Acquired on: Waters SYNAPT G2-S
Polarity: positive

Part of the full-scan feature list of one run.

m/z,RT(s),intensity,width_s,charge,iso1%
495.451,854,3.3e2,8,-,-
749.568,854,3.2e2,8,-,-
747.560,854,2.9e2,6,-,-
679.500,854,2.7e2,5,-,-
886.754,854,3.4e2,13,-,-
459.285,854,3.3e2,5,-,-
125.064,854,3.1e2,5,-,-
81.037,854,2.6e2,7,-,-
402.362,854,2.4e2,5,-,-
229.117,855,4.9e2,5,-,-
565.391,855,4.9e2,7,-,-
311.295,855,4.7e2,6,-,-
684.596,855,4.4e2,6,-,-
903.764,855,3.4e2,13,-,-
723.580,855,2.8e2,10,-,-
373.191,855,2.5e2,7,-,-
327.201,855,2.4e2,4,-,-
139.091,856,6.1e2,11,-,-
174.073,856,5.2e2,12,-,-
233.148,856,4.4e2,13,-,-
187.093,856,4.3e2,5,-,-
552.650,856,3.9e2,14,-,-
220.151,856,3.5e2,4,-,-
152.096,856,3.4e2,10,-,-
707.507,856,3.3e2,7,-,-
97.962,856,3.1e2,4,-,-
154.091,856,2.8e2,8,-,-
706.545,857,4.0e2,6,-,-
627.238,857,2.7e2,9,-,-
919.747,858,3.7e2,5,-,-
523.209,858,2.7e2,5,-,-
751.503,858,3.1e2,7,-,-
903.729,859,5.5e2,5,-,-
381.183,859,4.4e2,5,-,-
479.403,859,4.3e2,5,-,-
721.544,859,4.1e2,10,-,-
702.526,859,3.6e2,6,-,-
777.600,859,3.2e2,5,-,-
597.101,859,2.9e2,10,-,-
818.388,859,2.5e2,16,-,-
